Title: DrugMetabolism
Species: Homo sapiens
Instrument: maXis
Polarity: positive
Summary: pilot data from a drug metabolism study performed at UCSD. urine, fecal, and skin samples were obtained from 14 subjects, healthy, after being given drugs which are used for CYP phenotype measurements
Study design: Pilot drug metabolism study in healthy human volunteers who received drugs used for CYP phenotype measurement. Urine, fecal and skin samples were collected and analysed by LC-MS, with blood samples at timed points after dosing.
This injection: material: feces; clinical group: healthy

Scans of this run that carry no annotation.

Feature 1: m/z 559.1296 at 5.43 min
tall [above 40% of base peak] | 559.1304
short [below 10%] | 373.1041 557.3913 374.1044 224.0665 299.0644 226.0774 372.1063 223.0596 376.0973 231.0592 556.4067 298.0835 303.0402 481.4002 311.2937 371.0956 331.3145 359.0538 207.0878 482.2719 131.0797

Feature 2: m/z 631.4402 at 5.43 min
tall [above 40% of base peak] | 631.4392
medium [10-40%] | 629.4457 629.4097 337.1073
short [below 10%] | 628.4350 460.2808 628.8725 399.1417 466.3474 330.2831 195.0977 123.0826 579.4365 628.3896 488.9855 628.3528 169.0235 209.0820 276.1413 279.1902 253.0669 611.4579

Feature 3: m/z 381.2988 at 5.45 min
tall [above 40% of base peak] | 381.3034
short [below 10%] | 373.8074 311.2267 331.1793 147.0828 121.1020 362.3080 321.2003 326.7935 350.3108 82.9407 299.1957 313.2044 141.1577 379.3152 127.0891 361.3073 233.1546 315.8499 379.2513

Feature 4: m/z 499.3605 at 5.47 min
tall [above 40% of base peak] | 499.3589
medium [10-40%] | 497.2812
short [below 10%] | 497.3741 497.3288 496.3600 307.2293 356.2071 381.3027 497.2437 174.9827 334.2106 289.1639 136.0969 230.0621 380.2300 421.3285 165.1305 345.2062 144.1046 203.0836 262.1080 296.2872

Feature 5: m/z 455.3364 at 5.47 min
tall [above 40% of base peak] | 455.3315
medium [10-40%] | 437.3445
short [below 10%] | 452.3200 453.3404 95.0842 367.3318 140.0746 337.1242 452.3955 289.2894 321.1849 371.1962 434.7953 453.7995 329.0033 364.1495 437.3820 188.1249 436.3374 453.3033 221.1235 299.0886

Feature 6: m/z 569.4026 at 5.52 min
tall [above 40% of base peak] | 569.4016
short [below 10%] | 567.2718 282.2706 332.7515 406.0065 179.0303 407.2212 377.2772 439.6691 407.3509 497.1097 494.2908 205.1279 281.2956 293.0643 305.2498 360.2571 429.3788 495.3855 554.1470 213.1841 567.3827

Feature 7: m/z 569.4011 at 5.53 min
tall [above 40% of base peak] | 569.4088
short [below 10%] | 310.3157 137.1006 164.1103 405.3002 267.1332 251.2002 558.2672 113.9984 246.8763 290.1602 544.2734 282.2955 259.9417 566.3979 137.1193 311.1365 443.5010 558.5945 169.0785 265.2601 478.2791

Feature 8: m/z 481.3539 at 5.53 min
tall [above 40% of base peak] | 481.3531
medium [10-40%] | 479.3500
short [below 10%] | 440.1277 125.0910 320.9002 453.0907 319.2232 351.2165 193.0458 338.1121 191.0990 193.1247 159.1048 297.1567 140.9802 258.9065 247.8519 373.2939 386.9753 423.3727 403.9330 467.0791

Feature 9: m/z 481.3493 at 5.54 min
tall [above 40% of base peak] | 481.3506
medium [10-40%] | 479.3471
short [below 10%] | 109.0947 421.3516 478.3225 165.1194 428.9061 105.0255 322.9456 399.1478 357.1693 371.0191 445.0030 417.9628 464.3727 173.1198 189.1097 223.0801 244.8402 423.2115 479.0200 129.0462

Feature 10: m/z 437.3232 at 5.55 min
tall [above 40% of base peak] | 437.3290
medium [10-40%] | 109.0981
short [below 10%] | 423.3671 419.3374 240.1443 273.9806 283.1177 149.1001 173.0826 275.1895 284.8229 80.9428 195.1204 322.1469 421.3513 435.3282 121.0972 183.0976 214.9605 339.1737 353.2472 228.1254

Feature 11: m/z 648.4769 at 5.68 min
tall [above 40% of base peak] | 337.1060
medium [10-40%] | 117.0926 175.1342 233.1740 291.2171 645.4047 338.1002
short [below 10%] | 204.1397 157.1189 108.0824 193.1138 80.9431 277.1013 137.1044 239.1431 262.8420 465.3333 265.2553 329.2187 462.9556 599.4338 177.1288

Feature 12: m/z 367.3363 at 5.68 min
tall [above 40% of base peak] | 365.1357 367.3389
medium [10-40%] | 241.1968
short [below 10%] | 159.1165 133.0973 261.2566 365.1850 145.0977 147.1120 131.0847 157.0941 200.9394 143.0842 175.1478 255.2120 227.1760 117.0658 332.1844 113.0575 91.0488 331.0804 173.1294

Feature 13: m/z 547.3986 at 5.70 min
tall [above 40% of base peak] | 221.1170 207.1015 282.1385 208.0996
medium [10-40%] | 222.1250 545.3215 545.3843 237.0982 393.2018 191.1417 163.0731 427.3643 108.0431 149.0401 380.7275 524.4195 251.1567 355.2942 526.9185 123.1101 235.1356 337.2315

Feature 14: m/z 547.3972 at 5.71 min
tall [above 40% of base peak] | 207.0981 547.4045 221.1132
medium [10-40%] | 191.1382 337.1111 319.2369 195.1249 524.4088 282.1439 313.3112 545.3718 283.1414 412.3595 153.0459 393.2624 223.1047 262.2499 178.0962 284.1511 229.1823 240.1339 217.9813

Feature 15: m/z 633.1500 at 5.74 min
tall [above 40% of base peak] | 633.1512
short [below 10%] | 372.1048 357.0741 223.0591 356.0734 287.0070 299.0807 373.1071 371.0930 631.4266 477.1678 226.0390 375.1054 301.0602 224.0601 307.1905 373.0731 286.0150 321.1598 225.0421 371.1239 431.0930

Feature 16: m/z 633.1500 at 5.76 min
tall [above 40% of base peak] | 633.1512
medium [10-40%] | 373.0984
short [below 10%] | 372.1011 357.0647 356.0755 631.4398 629.4474 225.0581 371.1009 629.4818 355.0693 358.0598 301.0522 631.4957 227.0273 630.4752 308.0193 430.0892 282.0523 428.2639 175.1344 446.1322

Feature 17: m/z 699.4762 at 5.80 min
tall [above 40% of base peak] | 699.4761
medium [10-40%] | 621.4192 338.1115 624.7159 557.3378 602.3299
short [below 10%] | 441.3788 300.2724 472.8542 233.0754 245.0672 307.2734 157.1024 656.2504 697.5011 87.0414 310.9923 479.2225 696.3539 299.1762 433.2362 583.3962

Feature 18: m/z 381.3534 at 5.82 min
tall [above 40% of base peak] | 381.3571
medium [10-40%] | 261.2580 159.1159
short [below 10%] | 233.2246 364.2180 121.0965 120.0868 123.1088 157.1023 219.2080 161.1181 189.0077 228.1083 255.2092 215.1801 105.0642 151.0711 202.1601 319.9019 368.7658 95.0787 213.1582

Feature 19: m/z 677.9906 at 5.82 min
tall [above 40% of base peak] | 365.1370 337.1046
medium [10-40%] | 675.5244 233.1722 338.1035 117.0870 137.1019 351.2227
short [below 10%] | 366.1370 365.0667 175.1379 349.2581 81.0302 407.2899 311.2389 359.7783 159.1342 204.1577 239.0957 262.1918 369.2361 634.0069

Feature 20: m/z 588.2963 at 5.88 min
tall [above 40% of base peak] | 301.1554
medium [10-40%] | 586.0479 288.1528 302.1550 558.0201 588.2933
short [below 10%] | 289.1510 557.9816 559.0154 585.4351 292.8524 385.2043 444.2212 346.2980 399.2831 571.1832 324.0040 213.0990 419.2515 176.1012 377.2592 383.3220

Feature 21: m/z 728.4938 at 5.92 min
tall [above 40% of base peak] | 728.4961 337.1044 414.3006
medium [10-40%] | 338.1111 175.1338 725.4557 233.1766 431.3004 186.1199 235.1851
short [below 10%] | 217.1132 724.9577 254.1862 429.2756 542.4072 563.3847 725.5446 726.0309 195.8056 243.1625 597.4092 629.2275

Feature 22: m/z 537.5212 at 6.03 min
tall [above 40% of base peak] | 282.2799 299.3074
medium [10-40%] | 281.2960 283.2822 300.3097 489.8057
short [below 10%] | 363.7937 507.8207 426.8069 205.1364 474.0345 535.3627 519.5101 310.3068 281.3342 301.3068 408.7976

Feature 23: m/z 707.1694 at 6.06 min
tall [above 40% of base peak] | 707.1708
short [below 10%] | 355.0735 373.0929 365.1363 371.1076 372.1028 361.0284 225.0435 412.0387 356.0691 576.3371 366.1512 446.1345 462.0079 301.0712 375.0662 448.1223 705.2477 220.0960 299.0597 180.0487 705.3507

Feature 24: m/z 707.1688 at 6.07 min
tall [above 40% of base peak] | 707.1699
short [below 10%] | 373.1016 371.1040 357.0616 447.1259 365.1365 431.0872 356.0734 223.0623 355.0753 360.0270 374.0829 285.0092 429.0899 225.0435 297.0804 372.0909 226.0662 448.1158 358.0689 432.0871 705.1901

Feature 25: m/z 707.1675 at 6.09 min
tall [above 40% of base peak] | 707.1674
medium [10-40%] | 373.1013
short [below 10%] | 372.1067 357.0690 299.0785 355.0724 365.1266 224.0665 225.0520 223.0674 226.0585 371.0962 361.0100 301.0627 394.9435 227.0419 447.1229 201.1646 337.1140 365.1550 448.1063 339.3430

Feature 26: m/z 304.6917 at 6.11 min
tall [above 40% of base peak] | 303.1417 280.8970 139.9840 200.9119 171.9752 148.9574 159.1074 258.8874 262.8933 293.1893 237.9084
medium [10-40%] | 198.8670 173.9759 249.1666 254.9212 282.9052 294.1814 157.0973 236.8905 280.9248 297.2204 210.8825

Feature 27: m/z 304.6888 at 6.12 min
tall [above 40% of base peak] | 293.1820 303.1335 294.1771 261.8932 265.0387 107.0678
medium [10-40%] | 191.8949 173.9752 160.0876 187.1443 280.9081 291.6833 222.1335 113.9656 247.1660 121.0233 194.9837 195.1128 256.9397 252.9013 281.8881 175.1116

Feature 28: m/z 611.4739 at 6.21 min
tall [above 40% of base peak] | 423.3644 424.3600
short [below 10%] | 191.1806 450.8977 168.1076 205.1876 441.3005 609.4911 246.2209 442.2589 338.1094 355.0734 259.1925 309.1115 424.2529 187.1090 237.2249 525.7341 365.8905 381.2059 594.1763 609.5772

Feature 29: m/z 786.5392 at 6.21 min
tall [above 40% of base peak] | 786.5388
medium [10-40%] | 783.5848 783.8722 783.5297 365.1292 784.0622 784.2038 166.1292 612.9158
short [below 10%] | 657.5803 81.0272 99.0762 211.1095 407.2954 440.1613 355.2654 758.4634 115.0758 599.0571 618.1634 302.2099 351.3037

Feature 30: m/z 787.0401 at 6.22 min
tall [above 40% of base peak] | 787.0370
medium [10-40%] | 365.1341 273.1840 186.1231 433.9602 117.0890 339.2366 123.1191
short [below 10%] | 641.4486 785.0583 602.9542 783.8773 175.1306 339.1501 764.9858 783.5363 445.2715 637.2043 642.3777 763.9644 769.1605 253.1969

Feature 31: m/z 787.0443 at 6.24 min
tall [above 40% of base peak] | 787.0403
medium [10-40%] | 784.5504 438.8145 784.2154 783.5939 331.2370 115.0717 783.8721 778.6085 235.9821
short [below 10%] | 546.8943 783.6979 244.1686 461.3736 785.4896 186.1174 783.5269 265.1846 215.1481 645.0469 139.0708 546.2353

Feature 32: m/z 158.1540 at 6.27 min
tall [above 40% of base peak] | 158.1513
medium [10-40%] | 102.0851 115.9636 126.9809
short [below 10%] | 117.9536 133.9709 97.0596 116.1058 116.9668

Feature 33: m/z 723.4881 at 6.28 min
tall [above 40% of base peak] | 663.4570 664.4526
medium [10-40%] | 607.3958 685.4399 495.2661 608.3941 551.3267 439.2101
short [below 10%] | 175.1292 101.0935 686.4327 99.0770 496.2666 552.3354 137.1070 124.0850 308.1929 407.2690 682.2332 166.1163 323.1859 366.1599

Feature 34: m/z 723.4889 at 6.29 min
tall [above 40% of base peak] | 663.4555 664.4574 607.3943
medium [10-40%] | 551.3254 685.4360 495.2672 665.4602 608.3984 686.4424 439.2030
short [below 10%] | 552.3260 665.5361 609.3954 663.3787 496.2752 553.3341 117.0884 440.2039 439.1454 551.2643 666.4648 175.1253

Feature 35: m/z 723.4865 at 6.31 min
tall [above 40% of base peak] | 663.4551 607.3950 664.4586
medium [10-40%] | 551.3301 608.3968 685.4419 495.2659 552.3367 439.2002
short [below 10%] | 665.4553 686.4368 440.2055 496.2752 117.0891 609.4000 108.0793 383.1454 662.4778 664.5446 721.5603

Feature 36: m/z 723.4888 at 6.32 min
tall [above 40% of base peak] | 663.4535
medium [10-40%] | 664.4575 607.3922 685.4344 551.3283 608.3968 665.4610 495.2655
short [below 10%] | 686.4366 496.2677 552.3350 439.2053 666.4610 175.1316 609.3980

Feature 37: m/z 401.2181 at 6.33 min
tall [above 40% of base peak] | 352.6824 353.1803
medium [10-40%] | 353.6770 399.3139 389.7088 368.0011 390.2110 387.0095 399.2484 133.9713 378.0046 195.2173 360.6889 390.7193 354.1844 210.0448
short [below 10%] | 325.1520 357.9948 372.6601 396.7882 376.9974 182.9930

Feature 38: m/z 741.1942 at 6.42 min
tall [above 40% of base peak] | 299.0622 503.1055 429.0891
medium [10-40%] | 355.0705 504.1090 359.0296 239.0912 430.0901 225.0428 300.0606 415.0350 416.0368 149.0443 281.0513 505.1035 356.0703 167.0518 360.0251 341.0107 506.0988
short [below 10%] | 295.1050 417.0409

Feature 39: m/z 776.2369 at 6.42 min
tall [above 40% of base peak] | 371.0991 223.0618 355.0735 372.1028 297.0806
medium [10-40%] | 373.1004 445.1138 359.0301 356.0732 301.0587 299.0694 357.0659 429.0848 341.0148 505.1036 503.1024 225.0382 267.0016 504.1166 430.0873 190.1304 114.0639

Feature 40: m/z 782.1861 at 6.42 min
tall [above 40% of base peak] | 782.1868
medium [10-40%] | 358.0646 371.0960 357.0676 299.0683
short [below 10%] | 372.1033 233.1769 663.4484 167.0811 223.0688 287.0079 373.1098 361.0269 184.0948 195.1520 373.0864 417.0433 417.8459 447.1409 470.0482 778.5411 139.1106

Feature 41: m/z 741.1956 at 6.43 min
tall [above 40% of base peak] | 299.0628 503.1069 429.0908 504.1095
medium [10-40%] | 300.0634 239.0934 355.0717 359.0272 505.1046 167.0545 430.0848 301.0606 415.0360 281.0488 356.0726 344.9815 431.0905 221.0833
short [below 10%] | 225.0435 360.0298 416.0335 357.0711

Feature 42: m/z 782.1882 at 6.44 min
tall [above 40% of base peak] | 782.1893
medium [10-40%] | 175.1303 355.0694 371.1002 447.1176 356.0701 297.0784 373.1040 372.1072 505.1045
short [below 10%] | 365.1315 285.0050 301.0536 300.0638 357.0808 291.2160 437.2754 338.1171 299.0781 446.1036 183.1340 350.2612

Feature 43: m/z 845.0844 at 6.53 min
tall [above 40% of base peak] | 845.0762
medium [10-40%] | 843.5558 837.4537 449.3498 175.1299 447.2926 232.1594 180.1020 841.0950 795.5405 87.0423 841.5113 215.1412 327.0131 356.2471 562.9413 841.3752 343.1326 360.9773 561.3649 702.2188 669.2623

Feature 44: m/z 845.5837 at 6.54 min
tall [above 40% of base peak] | 845.5727 844.0743
medium [10-40%] | 842.6419 843.5676 563.3843 472.7326 843.6351 231.1559 586.2695 305.0929 727.0292 444.1549 83.0805 734.4933 668.5267 244.1668 338.1094 349.1796 632.0777 677.9772 803.0342 836.7148

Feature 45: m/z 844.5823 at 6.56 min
tall [above 40% of base peak] | 844.5795
medium [10-40%] | 233.1750 737.5046 842.2511 842.1009 526.4145 549.4833 583.1523
short [below 10%] | 178.9804 679.4429 588.3540 836.2564 151.1500 599.5147 99.0772 530.4484 842.0004 620.8391 680.4976 687.5247 220.8652 272.1516

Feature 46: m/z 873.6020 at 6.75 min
tall [above 40% of base peak] | 873.6019
medium [10-40%] | 871.6146 371.0994 302.7159 340.1571 755.5500 115.9643 679.4643 871.1297 826.1851 826.4939 382.0130 794.8012 285.0147 833.0851 159.1340 336.1896 487.7519 718.9255 207.1218 409.0152 593.7604

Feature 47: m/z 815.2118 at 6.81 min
tall [above 40% of base peak] | 355.0688 299.0640
medium [10-40%] | 239.0851 300.0672 503.1115 356.0734 223.0817 175.1300 359.0265 429.0918 281.0512 589.4202 636.3549 415.0364 489.0693 191.1301 578.1207 342.9948 76.0710 355.0385 430.0911
short [below 10%] | 417.0439

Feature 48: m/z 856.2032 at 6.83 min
tall [above 40% of base peak] | 856.2071 357.0679 355.0721 371.1038 372.1009
medium [10-40%] | 373.0973 802.8771 300.0709 447.1128 356.0634 448.1137 359.0279 194.1398 432.0899 223.0670 431.0945 341.0229 445.1560 291.2143 340.6571 150.0403 280.1136

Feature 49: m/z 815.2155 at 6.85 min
tall [above 40% of base peak] | 355.0711 356.0717 299.0609 239.0898 357.0722
medium [10-40%] | 429.0907 225.0431 300.0642 503.1097 373.0774 489.0549 240.0938 281.0535 813.6218 417.0324 359.0342 302.0562 305.8725 273.1782 504.1208 216.1459 578.0968

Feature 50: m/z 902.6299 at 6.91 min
tall [above 40% of base peak] | 902.6261
medium [10-40%] | 217.1228 101.0924 900.1652 251.1663 273.1881 281.1400 175.1250
short [below 10%] | 869.0073 801.7034 818.0338 439.1895 900.1202 304.8297 117.0893 153.9668 351.9346 475.2308 269.1223 264.1185 418.2886 797.0306

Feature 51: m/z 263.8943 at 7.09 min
tall [above 40% of base peak] | 262.1350
medium [10-40%] | 212.8787 234.8986 245.1235 245.8902 252.9098 236.9135
short [below 10%] | 197.9620 253.8896 149.9587 247.9017 250.8851 163.1475 193.8708 238.9086 254.9101 229.8896 118.9445 171.9754 235.9080 248.1219 235.8848

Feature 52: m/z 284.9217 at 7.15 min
tall [above 40% of base peak] | 261.8957 233.9002 279.9071
medium [10-40%] | 263.8936 243.8880 280.9122 262.8958 281.8982 238.8801 235.8922
short [below 10%] | 228.8931 256.8843 251.9109 215.8879 217.8815 241.8728 244.8799 115.9605 230.8601 210.8836 220.8670 183.0914

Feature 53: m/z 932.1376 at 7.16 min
tall [above 40% of base peak] | 932.1413
medium [10-40%] | 244.1656 929.6791 929.1674 115.9611 321.0672
short [below 10%] | 380.2490 487.3279 386.0297 557.3730 447.2884 928.1268 930.1002 200.0152 363.1748 542.8134 733.9481 846.0729 144.9577 858.1182 337.1122 563.3808

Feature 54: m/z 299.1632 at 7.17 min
tall [above 40% of base peak] | 177.1115 253.1789 234.0367 229.9051 250.9104 239.1469 259.0570 297.1509 293.0532 249.8835 175.1370 223.1679 259.8941 293.9703 223.8726 240.1497 245.9025

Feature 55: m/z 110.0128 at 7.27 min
tall [above 40% of base peak] | 106.0109 97.0048
medium [10-40%] | 88.0009 101.9406

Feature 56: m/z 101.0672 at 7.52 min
tall [above 40% of base peak] | 101.0672
medium [10-40%] | 98.0043
short [below 10%] | 79.4608

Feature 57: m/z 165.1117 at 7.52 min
tall [above 40% of base peak] | 165.1106
medium [10-40%] | 148.0890 123.0868
short [below 10%] | 124.0874 134.9792 125.0807 120.0843 123.0528 147.0862 107.0583 83.0502 143.9927 82.0606

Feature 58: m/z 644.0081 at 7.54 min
tall [above 40% of base peak] | 644.0111
medium [10-40%] | 636.0673 204.9291
short [below 10%] | 226.8518 377.2719 381.8000 506.7157 557.3027 250.9593 403.2119 512.7133 196.1309 494.3675 559.1718 562.2040 566.0237 132.9284 440.9394 275.0165 278.9045 336.8294 487.1968
